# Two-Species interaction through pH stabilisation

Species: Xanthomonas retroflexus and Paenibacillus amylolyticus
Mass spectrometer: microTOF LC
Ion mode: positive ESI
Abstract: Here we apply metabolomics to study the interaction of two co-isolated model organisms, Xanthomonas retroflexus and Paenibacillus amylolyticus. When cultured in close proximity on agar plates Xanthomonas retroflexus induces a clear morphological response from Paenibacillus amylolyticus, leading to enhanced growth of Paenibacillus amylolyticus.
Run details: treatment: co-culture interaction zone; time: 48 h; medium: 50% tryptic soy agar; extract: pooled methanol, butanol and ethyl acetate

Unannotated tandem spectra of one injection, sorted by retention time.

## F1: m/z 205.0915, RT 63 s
large (over 10%): 170.061	146.062	144.082	143.075	142.066	132.083	130.067	119.070	118.068	117.062	115.057	91.055. small (up to 10%): 159.094	116.060.

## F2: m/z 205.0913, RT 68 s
large (over 10%): 170.061	159.094	146.062	144.081	143.075	142.067	132.083	130.067	119.071	118.068	117.061	115.056	91.055. small (up to 10%): 116.060.

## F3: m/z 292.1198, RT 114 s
large (over 10%): 189.076	188.072	170.059	159.094	146.063	144.081	136.077	132.082	130.067	118.068. small (up to 10%): 147.063	142.064	91.056.

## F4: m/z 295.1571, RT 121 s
large (over 10%): 137.080	136.078	119.053	91.055. small (up to 10%): 121.065	120.062	118.067	107.051	92.059.

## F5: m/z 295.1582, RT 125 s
large (over 10%): 137.081	136.079	119.052	91.056. small (up to 10%): 120.063	118.068	109.066	107.052	92.061.

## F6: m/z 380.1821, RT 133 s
large (over 10%): 375.183	315.178	273.142	272.139	255.113	227.115	213.090	200.155	183.131	130.052. small (up to 10%): 376.186	358.157	316.182	112.090.

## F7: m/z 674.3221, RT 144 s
large (over 10%): 245.135	244.133	233.132. small (up to 10%): 504.245	407.195	268.169	261.128	227.106	147.080.

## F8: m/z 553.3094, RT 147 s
large (over 10%): 245.135	244.132	211.147	183.151	147.079. small (up to 10%): 227.105.

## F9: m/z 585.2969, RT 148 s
large (over 10%): 487.263	486.255	469.230	371.195	339.203	325.189	307.178	244.135	227.122	226.122	214.155	198.126	197.129. small (up to 10%): 171.080.

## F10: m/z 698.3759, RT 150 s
large (over 10%): 528.304	383.230	318.169	313.198	312.195	294.184	268.169	217.122	211.147	183.152. small (up to 10%): 482.300	215.142	199.111	171.112.

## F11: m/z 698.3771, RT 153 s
large (over 10%): 528.303	383.230	318.169	313.198	312.193	294.183	268.167	217.122	211.147	183.151. small (up to 10%): 482.298	226.122	215.142	171.086.

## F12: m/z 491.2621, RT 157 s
large (over 10%): 341.183	245.131	244.131	235.146	230.160	229.157	136.078	120.084. small (up to 10%): 342.185	279.161	236.150	217.136	211.144	183.150.

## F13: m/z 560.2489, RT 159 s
large (over 10%): 246.121	245.117	169.100	141.104. small (up to 10%): 392.181	316.166	298.158	217.136	171.081	120.084.

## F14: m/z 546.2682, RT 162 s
large (over 10%): 279.138	262.130	261.127	234.136	233.131. small (up to 10%): 377.194	376.189	244.131	183.150	171.082	143.116	136.078	116.073.

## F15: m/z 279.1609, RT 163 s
large (over 10%): 121.088	120.084	103.057.

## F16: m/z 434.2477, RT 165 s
large (over 10%): 369.250	353.220	315.206	297.196	263.141	256.169	245.133	244.131	227.110	216.138	169.128	147.080	129.106	110.074.

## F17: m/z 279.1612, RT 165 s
large (over 10%): 121.084	120.084	103.057. small (up to 10%): 91.055.

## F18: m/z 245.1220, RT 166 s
large (over 10%): 172.114	154.075	153.068	120.084	103.056. small (up to 10%): 217.136	173.118	155.081	137.071	121.085	98.061	91.054.

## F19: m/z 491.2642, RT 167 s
large (over 10%): 279.135	245.132	235.148	230.162	229.157	136.079. small (up to 10%): 263.143	261.124	246.134	233.131	217.139	211.146	183.153	120.085.

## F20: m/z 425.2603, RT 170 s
large (over 10%): 215.141	212.150	211.147	197.130	183.151	169.136	116.075. small (up to 10%): 312.195	310.216	241.158	198.132	184.154	170.140.

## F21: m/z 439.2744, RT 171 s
large (over 10%): 326.211	230.161	229.157	211.147	183.151. small (up to 10%): 327.214	195.116	126.058	98.062.

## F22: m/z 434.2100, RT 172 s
large (over 10%): 355.163	337.152	263.142	251.153	244.131	226.121	223.156	221.141	207.152	176.120	166.067	129.105	120.083	110.074.

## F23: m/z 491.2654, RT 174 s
large (over 10%): 235.147	230.161	229.158	136.079. small (up to 10%): 245.132.

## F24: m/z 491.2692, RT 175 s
large (over 10%): 235.148	230.161	229.159	136.079. small (up to 10%): 245.132.

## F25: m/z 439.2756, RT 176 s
large (over 10%): 326.212	230.161	229.158	211.147	183.152. small (up to 10%): 327.214	212.150	184.154.

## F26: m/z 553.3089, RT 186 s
large (over 10%): 327.213	326.210	230.161	229.157	200.142. small (up to 10%): 228.136	195.116	155.118.

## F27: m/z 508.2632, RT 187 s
large (over 10%): 365.218	337.226	252.136	249.163	245.134	244.169	233.130	230.159	229.156	226.155	217.136	183.153	155.085	136.079.

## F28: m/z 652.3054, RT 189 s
large (over 10%): 280.140	279.137	261.125	233.130	211.147	183.152. small (up to 10%): 442.195	374.209	356.199	229.155	212.148	136.078.

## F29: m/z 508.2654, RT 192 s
large (over 10%): 365.219	337.225	252.136	249.162	244.168	233.132	230.160	229.157	217.136	183.152	155.085	136.078. small (up to 10%): 261.128	240.172.

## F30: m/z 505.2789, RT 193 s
large (over 10%): 337.225	249.162	244.168	230.161	229.158	183.151	155.085	136.079. small (up to 10%): 365.219	252.139	250.163	240.174	233.130	217.136.
